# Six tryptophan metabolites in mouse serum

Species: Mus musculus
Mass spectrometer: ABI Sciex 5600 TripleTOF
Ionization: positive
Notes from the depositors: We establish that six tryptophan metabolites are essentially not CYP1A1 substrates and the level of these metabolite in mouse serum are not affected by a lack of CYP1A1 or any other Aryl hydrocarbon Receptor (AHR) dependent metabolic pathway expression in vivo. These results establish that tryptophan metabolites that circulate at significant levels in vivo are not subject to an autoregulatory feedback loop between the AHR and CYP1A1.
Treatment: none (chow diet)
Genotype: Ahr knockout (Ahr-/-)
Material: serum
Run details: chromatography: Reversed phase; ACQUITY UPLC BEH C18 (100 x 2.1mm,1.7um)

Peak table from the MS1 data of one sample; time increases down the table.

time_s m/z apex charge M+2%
399 391.1939 1.1e3 1 -
399 832.4946 3.9e2 - -
399 241.1430 3.2e2 - -
399 719.4093 3.1e2 1 -
399 369.2120 1.8e2 - -
399 286.1343 1.7e2 - -
399 209.0790 1.6e2 - -
399 207.0980 1.2e2 - -
399 249.1106 1.2e2 - -
402 335.1241 4.2e2 - -
402 821.8704 3.3e2 - -
402 239.0887 3.3e2 - -
402 820.8719 2.6e2 - -
402 156.9647 2.4e2 - -
402 317.1576 2.3e2 - -
402 663.8750 1.9e2 - -
402 145.9290 1.7e2 - -
402 713.9079 1.3e2 - -
402 161.0955 1.3e2 - -
404 832.4840 3.9e2 - -
404 943.5548 2.7e2 - -
404 587.3354 2.7e2 2 -
404 769.4338 2.6e2 - -
404 323.1004 2.0e2 - -
404 297.1306 1.3e2 - -
404 782.2818 1.2e2 - -
404 98.9609 1.1e2 - -
404 838.9799 1.1e2 - -
404 392.2868 1.0e2 - -
404 114.9703 8.7e1 - -
404 100.9556 7.0e1 - -
407 285.1304 1.3e3 - -
407 991.8075 4.8e2 - -
407 933.4046 4.8e2 - -
407 881.4872 4.4e2 - -
407 933.4628 4.3e2 - -
407 991.6126 4.2e2 - -
407 991.5552 4.2e2 - -
407 642.8706 3.1e2 - -
407 933.3461 2.8e2 - -
407 287.1488 2.4e2 - -
407 309.2043 2.3e2 - -
407 363.1966 2.1e2 - -
407 251.1256 1.7e2 - -
407 622.2140 1.7e2 - -
407 329.1596 1.5e2 - -
407 163.0754 1.4e2 - -
407 881.5995 1.4e2 - -
407 211.0930 1.1e2 - -
407 193.9204 8.6e1 - -
409 299.1456 4.6e2 - -
409 657.8697 3.1e2 2 -
409 831.4810 2.7e2 - -
409 774.9422 2.5e2 2 -
409 153.0907 2.2e2 - -
409 193.0836 2.0e2 - -
409 89.9391 1.9e2 - -
409 881.7130 1.8e2 - -
409 190.9330 1.6e2 - -
409 830.9775 1.3e2 - -
409 184.0572 1.1e2 - -
409 126.9604 1.1e2 - -
412 416.2842 7.2e2 - -
412 399.2582 6.8e2 1 -
412 183.1009 5.0e2 - -
412 444.3165 4.0e2 - -
412 137.0950 2.5e2 - -
412 245.0776 1.3e2 - -
415 301.1187 7.2e2 - -
415 311.1465 3.6e2 - -
417 435.2196 7.7e2 1 -
417 325.2214 2.6e2 - -
417 698.4033 2.3e2 2 -
417 55.0071 1.5e2 - -
417 430.2653 1.5e2 - -
417 886.5087 8.2e1 - -
420 413.2369 1.7e2 - -
420 309.1292 1.5e2 - -
420 186.9561 1.4e2 - -
420 457.2002 1.2e2 - -
422 227.1263 3.9e2 - -
422 245.1383 3.5e2 - -
422 753.9388 3.4e2 2 -
422 335.0215 3.0e2 - -
422 394.1975 2.0e2 - -
422 55.9339 1.1e2 - -
422 124.0860 8.7e1 - -
422 116.0695 7.0e1 - -
425 441.1145 7.7e2 - -
425 361.1831 3.4e2 - -
425 594.3402 2.4e2 2 -
425 713.4063 2.2e2 - -
425 538.8111 1.8e2 - -
425 173.0785 1.6e2 - -
425 942.0399 1.4e2 - -
425 236.9387 1.4e2 - -
425 824.4740 1.4e2 - -
425 576.3546 1.4e2 - -
425 155.1057 1.4e2 - -
425 886.0108 1.3e2 - -
425 164.9189 8.4e1 - -
425 115.9630 8.2e1 - -
425 84.9593 6.2e1 - -
427 809.4699 2.3e2 2 -
427 463.2502 2.1e2 - -
427 117.9341 2.0e2 - -
427 821.3718 1.9e2 - -
427 554.2814 1.7e2 - -
427 572.3631 1.1e2 - -
427 128.9501 1.0e2 - -
430 460.3109 5.8e2 1 -
430 443.2838 5.4e2 - -
430 269.1355 3.7e2 - -
430 488.3431 3.5e2 - -
430 525.2867 1.6e2 - -
430 108.0803 8.6e1 - -
433 649.8772 2.0e2 - -
433 530.2775 1.7e2 - -
433 657.8765 1.5e2 - -
433 229.1410 1.5e2 - -
433 810.4749 1.1e2 - -
433 197.1176 7.2e1 - -
435 479.2455 6.1e2 - -
435 865.0055 2.0e2 2 -
438 301.1184 7.4e2 - -
438 319.1289 5.2e2 - -
438 386.2737 1.5e2 - -
440 140.0674 5.9e2 - -
440 255.0587 4.9e2 - -
440 976.0756 3.5e2 2 -
440 413.2652 3.4e2 - -
440 863.1661 2.3e2 3 -
440 872.0102 2.2e2 - -
440 768.9437 1.7e2 - -
440 705.9176 1.6e2 - -
443 816.4809 4.1e2 2 -
443 760.9484 4.0e2 2 -
443 900.5281 2.0e2 - -
443 804.1563 1.3e2 - -
446 504.3374 6.8e2 - -
446 405.2092 5.9e2 - -
446 487.3096 4.8e2 - -
446 880.5037 4.5e2 - -
446 253.1040 3.2e2 - -
446 928.2055 2.3e2 - -
448 271.1540 8.1e2 - -
448 351.1546 3.6e2 - -
448 199.0940 1.6e2 - -
448 253.1429 1.3e2 - -
451 952.5301 2.4e2 - -
453 278.1965 7.2e2 - -
453 197.1164 5.5e2 - -
453 983.5839 5.2e2 2 -
453 430.3010 5.1e2 - -
453 510.2344 4.4e2 - -
453 927.5477 2.6e2 2 -
456 928.5459 8.8e2 - -
456 112.9553 8.5e2 - -
456 413.2711 6.7e2 - -
456 991.0865 6.2e2 - -
456 872.5195 4.0e2 - -
456 998.5898 3.9e2 - -
456 900.8522 3.7e2 - -
456 433.2389 3.0e2 - -
456 190.9325 2.1e2 - -
459 236.9385 1.6e2 - -
461 300.1484 1.7e2 - -
464 987.9774 8.4e2 1 -
464 241.1408 6.0e2 - -
464 994.2259 4.8e2 - -
464 929.5747 2.5e2 - -
464 947.5655 2.1e2 - -
464 908.5359 2.1e2 - -
464 954.5590 1.9e2 3 -
466 361.2207 3.1e2 - -
466 449.2363 3.0e2 - -
466 567.2960 2.7e2 - -
469 949.5794 2.2e2 - -
469 988.5958 1.8e2 - -
469 973.5745 1.6e2 - -
469 896.5268 1.4e2 - -
471 474.3253 2.9e2 - -
474 996.5891 2.0e2 - -
477 597.3443 8.3e2 - -
477 979.5685 1.7e2 - -
479 466.2613 6.2e2 - -
479 502.2824 4.2e2 - -
479 493.2624 3.9e2 - -
479 484.2719 3.9e2 - -
479 964.9026 1.9e2 - -
479 963.1864 1.9e2 - -
479 982.5916 1.8e2 - -
479 940.5802 1.6e2 - -
479 933.5670 1.6e2 - -
479 976.3908 1.1e2 - -
479 983.8278 1.0e2 - -
479 161.0956 9.1e1 - -
482 965.0660 3.9e2 - -
482 940.7963 3.2e2 - -
482 998.5879 2.4e2 - -
